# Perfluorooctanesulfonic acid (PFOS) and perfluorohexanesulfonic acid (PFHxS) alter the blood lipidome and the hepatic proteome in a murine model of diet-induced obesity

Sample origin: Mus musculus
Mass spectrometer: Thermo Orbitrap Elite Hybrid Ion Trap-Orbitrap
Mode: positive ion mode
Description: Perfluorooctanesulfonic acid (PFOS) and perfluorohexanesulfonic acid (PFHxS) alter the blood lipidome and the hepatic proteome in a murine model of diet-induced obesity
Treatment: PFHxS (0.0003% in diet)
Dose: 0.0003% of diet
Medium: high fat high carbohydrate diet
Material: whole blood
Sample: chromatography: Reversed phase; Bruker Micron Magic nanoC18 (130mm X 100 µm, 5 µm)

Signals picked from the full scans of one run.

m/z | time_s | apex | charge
704.210 | 2455 | 9.3e2 | -
478.190 | 2455 | 7.6e2 | -
714.090 | 2455 | 6.6e2 | -
463.130 | 2457 | 8.1e3 | 1
496.200 | 2457 | 7.1e3 | 1
667.175 | 2457 | 3.9e3 | 1
385.293 | 2457 | 3.0e3 | -
354.806 | 2457 | 2.3e3 | 1
466.128 | 2457 | 1.3e3 | -
389.305 | 2457 | 1.1e3 | -
405.222 | 2459 | 6.6e3 | 1
693.115 | 2459 | 7.0e2 | -
360.067 | 2461 | 2.0e3 | -
355.354 | 2461 | 1.0e3 | -
354.564 | 2461 | 9.1e2 | -
429.319 | 2464 | 1.7e3 | -
354.799 | 2464 | 9.4e2 | -
355.665 | 2464 | 7.5e2 | -
355.547 | 2466 | 1.6e3 | -
895.226 | 2466 | 8.6e2 | -
449.113 | 2468 | 3.0e3 | -
355.394 | 2468 | 1.6e3 | -
354.664 | 2468 | 1.4e3 | -
355.380 | 2468 | 1.2e3 | -
354.575 | 2468 | 1.2e3 | -
355.419 | 2468 | 9.7e2 | -
1265.322 | 2473 | 9.0e2 | -
354.604 | 2477 | 1.3e3 | -
760.199 | 2479 | 1.2e4 | -
850.249 | 2479 | 1.1e4 | 1
998.287 | 2479 | 1.1e4 | 1
855.205 | 2479 | 9.5e3 | 1
799.181 | 2479 | 9.2e3 | 1
443.334 | 2479 | 6.8e3 | 1
709.147 | 2479 | 6.2e3 | 1
708.168 | 2479 | 5.9e3 | 1
702.212 | 2479 | 5.8e3 | 1
1146.325 | 2479 | 5.8e3 | 1
520.338 | 2479 | 5.4e3 | -
833.239 | 2479 | 4.8e3 | 1
654.123 | 2479 | 4.8e3 | 1
924.268 | 2479 | 4.7e3 | -
925.269 | 2479 | 4.6e3 | 1
630.191 | 2479 | 4.2e3 | 1
788.615 | 2479 | 4.1e3 | 1
929.223 | 2479 | 4.0e3 | 1
787.603 | 2479 | 3.9e3 | -
1152.281 | 2479 | 3.9e3 | -
874.201 | 2479 | 3.9e3 | -
875.199 | 2479 | 3.5e3 | -
545.077 | 2479 | 3.5e3 | -
783.166 | 2479 | 3.3e3 | 1
763.196 | 2479 | 3.2e3 | -
575.411 | 2479 | 3.0e3 | -
1072.306 | 2479 | 3.0e3 | 1
619.097 | 2479 | 3.0e3 | -
713.090 | 2479 | 2.9e3 | -
908.237 | 2479 | 2.8e3 | 1
711.126 | 2479 | 2.7e3 | 1
610.984 | 2479 | 2.7e3 | -
409.115 | 2479 | 2.4e3 | -
411.097 | 2479 | 2.4e3 | -
679.155 | 2479 | 2.4e3 | -
471.096 | 2479 | 2.4e3 | -
355.523 | 2479 | 2.3e3 | -
453.141 | 2479 | 2.3e3 | -
1118.283 | 2479 | 2.2e3 | -
776.231 | 2479 | 2.1e3 | 1
1154.280 | 2479 | 2.0e3 | -
355.435 | 2479 | 1.9e3 | -
355.371 | 2479 | 1.9e3 | -
582.102 | 2479 | 1.9e3 | -
603.532 | 2479 | 1.9e3 | -
386.969 | 2479 | 1.9e3 | -
494.049 | 2479 | 1.8e3 | -
354.590 | 2479 | 1.8e3 | -
771.077 | 2479 | 1.8e3 | -
473.023 | 2479 | 1.8e3 | -
384.987 | 2479 | 1.7e3 | -
354.771 | 2479 | 1.7e3 | -
1078.262 | 2479 | 1.6e3 | -
537.966 | 2479 | 1.6e3 | -
355.500 | 2479 | 1.6e3 | -
606.136 | 2479 | 1.5e3 | -
1077.261 | 2479 | 1.5e3 | -
734.568 | 2479 | 1.5e3 | -
621.113 | 2479 | 1.4e3 | -
446.218 | 2479 | 1.4e3 | -
427.074 | 2479 | 1.4e3 | -
713.109 | 2479 | 1.4e3 | -
354.549 | 2479 | 1.3e3 | -
493.031 | 2479 | 1.3e3 | -
536.164 | 2479 | 1.3e3 | -
354.791 | 2479 | 1.3e3 | -
1226.300 | 2479 | 1.2e3 | 1
545.115 | 2479 | 1.1e3 | -
354.560 | 2479 | 1.0e3 | -
570.192 | 2479 | 1.0e3 | -
487.360 | 2483 | 4.1e3 | 1
355.332 | 2483 | 2.5e3 | -
595.136 | 2486 | 1.0e4 | 1
369.122 | 2486 | 9.3e3 | 1
405.222 | 2486 | 6.6e3 | -
580.104 | 2486 | 6.3e3 | -
639.627 | 2486 | 6.1e3 | 1
507.102 | 2486 | 6.0e3 | -
554.174 | 2486 | 5.9e3 | 1
608.987 | 2486 | 5.8e3 | -
832.239 | 2486 | 5.6e3 | -
369.352 | 2486 | 5.3e3 | -
697.058 | 2486 | 5.0e3 | 1
402.988 | 2486 | 4.6e3 | -
639.071 | 2486 | 4.4e3 | -
354.193 | 2486 | 4.3e3 | -
565.565 | 2486 | 4.3e3 | 1
399.308 | 2486 | 4.3e3 | 1
397.117 | 2486 | 3.8e3 | -
531.385 | 2486 | 3.7e3 | -
711.111 | 2486 | 3.5e3 | -
354.677 | 2486 | 3.3e3 | -
355.465 | 2486 | 3.3e3 | -
759.571 | 2486 | 3.1e3 | -
433.065 | 2486 | 2.9e3 | -
683.006 | 2486 | 2.8e3 | -
369.989 | 2486 | 2.7e3 | -
355.424 | 2486 | 2.6e3 | -
395.063 | 2486 | 2.5e3 | -
354.724 | 2486 | 2.4e3 | -
654.142 | 2486 | 2.3e3 | -
460.197 | 2486 | 2.3e3 | -
366.373 | 2486 | 2.3e3 | -
354.646 | 2486 | 2.2e3 | -
640.089 | 2486 | 2.1e3 | -
354.611 | 2486 | 2.1e3 | -
727.160 | 2486 | 2.1e3 | -
355.529 | 2486 | 2.0e3 | -
355.413 | 2486 | 2.0e3 | -
354.629 | 2486 | 1.9e3 | -
370.085 | 2486 | 1.9e3 | -
1220.343 | 2486 | 1.8e3 | 1
463.947 | 2486 | 1.7e3 | -
355.589 | 2486 | 1.7e3 | -
619.438 | 2486 | 1.6e3 | -
523.114 | 2486 | 1.6e3 | -
531.101 | 2486 | 1.6e3 | -
442.011 | 2486 | 1.5e3 | -
354.639 | 2486 | 1.5e3 | -
354.811 | 2486 | 1.5e3 | -
641.069 | 2486 | 1.5e3 | -
625.018 | 2486 | 1.5e3 | -
354.746 | 2486 | 1.5e3 | -
453.219 | 2486 | 1.5e3 | -
768.154 | 2486 | 1.4e3 | -
413.324 | 2486 | 1.4e3 | -
1043.264 | 2486 | 1.3e3 | -
1023.217 | 2486 | 1.3e3 | 1
787.109 | 2486 | 1.3e3 | -
355.552 | 2486 | 1.3e3 | -
757.026 | 2486 | 1.3e3 | -
383.044 | 2486 | 1.3e3 | -
354.782 | 2486 | 1.3e3 | -
530.138 | 2486 | 1.2e3 | -
437.341 | 2486 | 1.1e3 | -
458.971 | 2486 | 1.1e3 | -
595.583 | 2486 | 1.0e3 | -
745.190 | 2486 | 1.0e3 | -
628.193 | 2490 | 1.3e4 | 1
521.134 | 2490 | 1.2e4 | 1
447.100 | 2490 | 1.0e4 | 1
469.081 | 2490 | 9.3e3 | 1
653.123 | 2490 | 8.3e3 | -
565.053 | 2490 | 6.0e3 | 1
625.037 | 2490 | 5.4e3 | 1
581.101 | 2490 | 4.9e3 | -
475.038 | 2490 | 4.9e3 | 1
493.049 | 2490 | 4.6e3 | -
580.122 | 2490 | 4.4e3 | -
491.035 | 2490 | 4.1e3 | -
433.047 | 2490 | 3.2e3 | -
894.227 | 2490 | 2.8e3 | -
460.987 | 2490 | 2.6e3 | 1
355.598 | 2490 | 2.4e3 | -
354.735 | 2490 | 2.2e3 | -
419.038 | 2490 | 2.2e3 | -
355.490 | 2490 | 2.1e3 | -
355.409 | 2490 | 2.0e3 | -
355.348 | 2490 | 1.9e3 | -
354.776 | 2490 | 1.7e3 | -
729.140 | 2490 | 1.6e3 | -
411.133 | 2490 | 1.5e3 | -
980.276 | 2490 | 1.4e3 | 1
462.213 | 2490 | 1.4e3 | -
355.362 | 2490 | 1.4e3 | -
876.179 | 2490 | 1.3e3 | -
355.622 | 2490 | 1.1e3 | -
383.243 | 2490 | 1.0e3 | -
466.244 | 2490 | 9.3e2 | -
458.083 | 2490 | 8.7e2 | -
355.504 | 2494 | 1.8e3 | -
354.712 | 2494 | 1.4e3 | -
